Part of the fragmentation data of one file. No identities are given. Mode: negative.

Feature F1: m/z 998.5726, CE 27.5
m/z (Th)   rel_int
=====================
266.860    0.885
345.110    1.000
413.310    0.895
522.389    0.864
665.590    0.963

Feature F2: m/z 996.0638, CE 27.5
m/z (Th)   rel_int
=====================
123.009    0.079
125.025    0.076
145.030    0.044
159.046    0.046
173.024    0.068
175.040    0.070
177.020    0.063
189.019    0.046
191.036    0.056
201.020    0.063
203.035    0.132
217.014    0.044
229.014    0.080
231.030    0.196
245.009    0.083
249.040    0.212
257.009    0.083
258.015    0.044
273.004    0.109
274.011    0.133
275.020    0.207
288.028    0.079
299.992    0.075
300.999    0.820
302.005    0.064
327.014    0.046
379.009    0.052
423.036    0.050
425.015    0.231
449.014    0.055
569.057    0.051
587.066    0.061
631.059    0.911
632.065    0.133
933.067    1.000
934.067    0.224

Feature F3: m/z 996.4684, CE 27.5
m/z (Th)   rel_int
=====================
71.014     0.582
171.102    0.375
197.118    0.250
209.118    0.550
225.113    0.167
227.130    0.199
301.000    0.166
309.206    0.391
323.056    0.250
397.137    0.258
487.341    1.000
488.341    0.225
867.887    0.182

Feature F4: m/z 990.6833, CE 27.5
m/z (Th)   rel_int
=====================
78.959     0.034
88.988     0.051
116.929    0.014
209.118    0.026
279.233    0.120
280.237    0.017
453.338    0.033
454.339    0.011
471.348    1.000
472.352    0.180
504.309    0.254
505.313    0.036
990.686    0.026

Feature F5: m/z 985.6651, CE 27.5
m/z (Th)   rel_int
=====================
469.334    0.013
470.336    0.017
471.348    1.000
472.352    0.185

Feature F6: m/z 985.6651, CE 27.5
m/z (Th)   rel_int
=====================
279.233    0.024
327.218    0.031
469.332    1.000
470.335    0.137

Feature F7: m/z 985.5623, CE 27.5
m/z (Th)   rel_int
=====================
71.014     0.046
73.030     0.010
85.029     0.015
89.025     0.036
101.025    0.045
113.025    0.021
119.035    0.013
161.046    0.020
165.129    0.073
183.139    0.774
184.143    0.033
209.118    0.014
227.129    0.067
253.093    0.055
463.218    1.000
464.222    0.097
521.195    0.020
521.262    0.011

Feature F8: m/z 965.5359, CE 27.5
m/z (Th)   rel_int
=====================
111.082    0.014
165.129    0.215
166.132    0.012
183.139    0.888
184.142    0.055
209.118    0.066
227.129    1.000
228.132    0.070

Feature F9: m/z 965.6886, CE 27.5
m/z (Th)   rel_int
=====================
79.957     0.013
80.965     0.021
96.960     0.037
165.128    0.010
183.139    0.057
197.119    0.012
209.118    0.068
227.128    0.012
309.208    0.011
471.348    1.000
472.351    0.186
965.691    0.999

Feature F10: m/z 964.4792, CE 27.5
m/z (Th)   rel_int
=====================
71.014     0.010
78.959     0.039
152.997    0.011
207.103    0.017
209.118    0.012
224.068    0.022
225.113    0.011
255.233    0.240
256.237    0.012
277.217    0.018
397.135    0.016
469.332    1.000
470.336    0.074
480.310    0.406
481.312    0.016

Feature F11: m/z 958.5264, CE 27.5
m/z (Th)   rel_int
=====================
80.965     0.710
94.888     0.430
96.960     0.455
151.106    0.420
209.120    0.659
277.264    0.486
366.368    0.506
366.418    0.575
371.441    0.499
455.355    1.000
460.720    0.469
613.800    0.457

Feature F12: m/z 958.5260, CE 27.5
m/z (Th)   rel_int
=====================
80.965     0.754
126.063    0.405
141.097    0.399
153.109    0.399
203.135    0.373
209.118    1.000
210.124    0.547
243.887    0.441
255.233    0.577
437.218    0.420
465.776    0.391
708.269    0.473

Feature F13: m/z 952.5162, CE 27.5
m/z (Th)   rel_int
=====================
88.988     0.836
89.025     0.517
101.025    0.436
105.942    0.310
126.884    0.379
209.117    1.000
210.121    0.629
253.837    0.354
255.232    0.401
313.210    0.382
343.975    0.354
397.134    0.800
510.266    0.438
745.573    0.374

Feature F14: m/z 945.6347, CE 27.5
m/z (Th)   rel_int
=====================
152.996    0.013
253.093    0.041
277.217    0.232
278.220    0.019
341.248    0.028
357.280    0.023
371.295    0.127
372.298    0.015
415.285    0.030
431.316    1.000
432.320    0.128

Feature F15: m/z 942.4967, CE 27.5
m/z (Th)   rel_int
=====================
71.014     0.098
80.965     0.171
96.960     0.127
99.926     0.074
116.929    1.000
117.929    0.168
164.205    0.061
178.045    0.056
207.103    0.134
209.118    0.080
225.113    0.114
250.196    0.065
255.234    0.154
397.137    0.101
471.350    0.084
705.572    0.070
850.959    0.071
861.488    0.077
882.550    0.100

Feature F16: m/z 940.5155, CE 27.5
m/z (Th)   rel_int
=====================
71.014     0.497
78.919     1.000
87.010     0.389
116.929    0.679
455.357    0.677
571.853    0.370
704.486    0.372

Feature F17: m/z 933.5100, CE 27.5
m/z (Th)   rel_int
=====================
111.082    0.012
165.129    0.208
166.132    0.012
183.139    0.874
184.142    0.052
209.118    0.129
227.129    1.000
228.132    0.067

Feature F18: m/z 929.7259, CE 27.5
m/z (Th)   rel_int
=====================
207.176    0.032
211.131    0.012
265.181    0.073
267.196    0.022
429.374    0.100
430.378    0.016
455.353    0.743
456.357    0.172
457.359    0.020
473.364    1.000
474.367    0.167

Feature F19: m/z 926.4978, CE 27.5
m/z (Th)   rel_int
=====================
71.014     0.652
95.885     0.376
116.929    1.000
162.865    0.334
165.178    0.309
209.119    0.912
210.120    0.420
255.233    0.991
335.325    0.371
397.135    0.468
398.988    0.343
575.698    0.355

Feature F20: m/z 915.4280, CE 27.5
m/z (Th)   rel_int
=====================
107.014    0.010
125.025    0.011
151.004    0.040
163.004    0.012
178.999    0.027
226.027    0.032
227.034    0.011
243.030    0.079
254.022    0.036
255.030    0.053
271.025    0.376
272.030    0.032
287.149    0.011
300.028    0.509
301.035    0.141
451.086    0.015
463.088    1.000
464.092    0.090

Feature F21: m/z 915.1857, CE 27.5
m/z (Th)   rel_int
=====================
65.003     0.028
71.014     0.027
83.014     0.024
85.029     0.019
93.035     0.014
107.014    0.069
109.030    0.041
113.025    0.017
121.030    0.063
149.025    0.012
151.004    0.288
152.007    0.019
163.004    0.042
169.014    0.022
178.999    0.143
180.002    0.013
211.040    0.016
227.035    0.021
229.051    0.019
245.046    0.027
255.029    0.045
256.035    0.011
273.040    0.026
283.025    0.021
301.035    1.000
302.039    0.126
303.042    0.023
477.067    0.703
478.070    0.126
479.073    0.036

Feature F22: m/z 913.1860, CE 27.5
m/z (Th)   rel_int
=====================
88.988     1.000
89.992     0.010
117.035    0.010
145.030    0.038
227.035    0.010
255.030    0.022
284.033    0.016
285.040    0.109
677.154    0.013
823.190    0.054
824.193    0.015

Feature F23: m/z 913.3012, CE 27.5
m/z (Th)   rel_int
=====================
71.014     0.025
73.030     0.013
83.014     0.019
85.030     0.011
89.024     0.012
99.045     0.014
101.025    0.024
107.014    0.013
113.025    0.012
151.004    0.046
163.004    0.012
165.128    0.013
178.999    0.017
207.139    0.047
209.118    0.062
225.150    0.090
227.129    0.382
228.131    0.018
243.029    0.035
251.128    0.013
255.030    0.097
269.139    0.143
270.142    0.012
271.025    0.208
272.027    0.017
287.150    1.000
288.153    0.067
300.028    0.412
301.035    0.177
329.160    0.035
359.171    0.028
389.182    0.122
449.203    0.795
450.206    0.071
463.088    0.344
464.091    0.035

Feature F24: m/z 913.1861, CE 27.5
m/z (Th)   rel_int
=====================
88.988     1.000
96.960     0.014
117.035    0.012
145.030    0.059
227.035    0.013
229.051    0.015
255.030    0.026
284.033    0.031
285.040    0.166
677.153    0.021
823.190    0.072
824.194    0.013

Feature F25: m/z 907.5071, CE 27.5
m/z (Th)   rel_int
=====================
165.129    0.173
166.132    0.010
183.139    0.751
184.143    0.050
209.118    0.020
227.129    1.000
228.132    0.061
517.313    0.019
679.374    0.041

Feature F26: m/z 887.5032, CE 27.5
m/z (Th)   rel_int
=====================
61.988     0.017
71.014     0.022
81.035     0.010
83.050     0.037
89.024     0.013
101.025    0.017
113.024    0.010
116.929    0.019
163.113    0.030
165.129    0.021
183.139    0.034
195.139    0.030
209.118    1.000
210.122    0.066
211.135    0.010
213.150    0.155
214.153    0.011
227.129    0.140
228.133    0.010
235.082    0.020
253.093    0.046
445.208    0.043
637.323    0.017
655.333    0.010

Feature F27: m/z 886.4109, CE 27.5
m/z (Th)   rel_int
=====================
61.988     1.000
500.309    0.016
501.320    0.051
502.325    0.091
661.360    0.019
662.365    0.011
663.373    0.028
664.378    0.095
665.380    0.011
886.413    0.018

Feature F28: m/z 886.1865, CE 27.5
m/z (Th)   rel_int
=====================
61.988     1.000
93.035     0.014
107.014    0.020
117.035    0.068
119.050    0.027
145.030    0.282
146.033    0.014
151.004    0.037
159.045    0.011
163.004    0.014
163.040    0.017
185.061    0.019
187.040    0.022
211.040    0.018
213.056    0.017
227.035    0.081
229.051    0.063
239.035    0.012
241.050    0.013
255.030    0.153
256.036    0.026
257.045    0.048
283.025    0.037
284.033    0.133
285.040    0.770
286.044    0.065
537.140    0.017
659.139    0.026
677.152    0.088
678.160    0.017
823.190    0.279
824.194    0.090

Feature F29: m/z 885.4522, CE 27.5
m/z (Th)   rel_int
=====================
71.014     0.027
89.025     0.023
101.024    0.015
113.025    0.013
439.322    0.041
483.312    0.051
501.322    1.000
502.325    0.181
543.332    0.041
663.376    0.280
664.379    0.060

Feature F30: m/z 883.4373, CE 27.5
m/z (Th)   rel_int
=====================
61.988     0.030
71.014     0.064
89.025     0.023
101.025    0.020
113.025    0.012
207.103    0.015
209.118    0.043
225.114    0.013
397.134    0.010
455.316    0.011
499.306    1.000
500.310    0.126
541.316    0.032
661.360    0.805
662.364    0.126

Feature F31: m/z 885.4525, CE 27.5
m/z (Th)   rel_int
=====================
61.988     0.021
71.014     0.031
89.025     0.029
101.025    0.017
113.025    0.014
439.322    0.046
483.312    0.047
501.322    1.000
502.325    0.194
543.332    0.043
663.376    0.346
664.379    0.088

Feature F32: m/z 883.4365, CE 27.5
m/z (Th)   rel_int
=====================
61.988     0.056
71.014     0.056
89.025     0.020
101.025    0.013
209.119    0.048
301.001    0.010
403.262    0.011
419.296    0.030
437.307    0.028
455.317    0.025
481.296    0.036
499.306    1.000
500.310    0.161
541.316    0.051
661.360    0.375
662.363    0.080

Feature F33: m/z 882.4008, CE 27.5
m/z (Th)   rel_int
=====================
61.988     1.000

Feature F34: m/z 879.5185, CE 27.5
m/z (Th)   rel_int
=====================
61.988     0.016
63.962     0.021
69.035     0.013
71.014     0.101
73.029     0.024
78.986     0.075
79.957     0.252
80.965     1.000
85.030     0.040
87.009     0.033
94.981     0.224
96.960     0.019
97.030     0.026
101.025    0.033
106.981    0.051
122.976    0.060
125.025    0.043
127.040    0.013
134.976    0.070
136.991    0.018
148.992    0.086
152.986    0.079
164.986    0.163
206.997    0.047
225.007    0.293
226.011    0.014
255.233    0.026
537.274    0.027
709.386    0.079
710.388    0.015
735.400    0.039
737.390    0.013
765.413    0.013
781.406    0.046
782.411    0.013
879.506    0.965

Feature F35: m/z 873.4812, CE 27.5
m/z (Th)   rel_int
=====================
61.016     0.087
61.988     0.529
78.959     0.097
116.929    0.781
117.929    0.149
161.045    0.116
197.118    0.245
211.134    0.099
253.093    0.218
277.218    0.137
291.196    0.234
309.207    1.000
310.212    0.148
471.347    0.383
472.348    0.100
873.476    0.606

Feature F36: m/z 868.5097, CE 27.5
m/z (Th)   rel_int
=====================
61.988     1.000

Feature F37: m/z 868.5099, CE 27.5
m/z (Th)   rel_int
=====================
61.988     1.000

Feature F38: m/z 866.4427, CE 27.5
m/z (Th)   rel_int
=====================
61.988     1.000

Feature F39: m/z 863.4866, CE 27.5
m/z (Th)   rel_int
=====================
63.962     0.019
71.014     0.085
73.029     0.018
78.959     0.060
78.986     0.073
79.957     0.606
80.965     1.000
81.953     0.014
82.961     0.033
85.029     0.035
87.009     0.047
94.981     0.212
96.960     0.040
97.030     0.033
101.025    0.034
106.981    0.041
122.976    0.051
125.025    0.045
134.976    0.084
136.991    0.029
148.991    0.092
152.986    0.083
164.987    0.148
179.002    0.016
206.997    0.055
225.007    0.309
241.007    0.021
255.233    0.060
341.055    0.028
425.147    0.029
537.275    0.036
765.411    0.017
777.411    0.108
778.415    0.026
845.473    0.042
863.486    0.837

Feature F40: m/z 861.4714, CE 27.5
m/z (Th)   rel_int
=====================
61.988     0.171
63.077     0.028
71.014     0.132
78.959     0.086
78.986     0.062
79.957     0.461
80.965     1.000
85.030     0.038
94.981     0.175
101.024    0.037
122.976    0.073
148.992    0.074
152.987    0.086
164.986    0.142
206.997    0.052
225.008    0.256
255.233    0.041
354.438    0.033
537.270    0.036
639.527    0.035
667.270    0.041
709.390    0.058
815.427    0.070
843.466    0.047
861.473    0.956

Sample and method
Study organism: Quercus aliena var. acutiserrata
MS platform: Q Exactive
Project: Reference metabolome of Quercus aliena var. acutiserrata, several tissues, redundant spectra removed
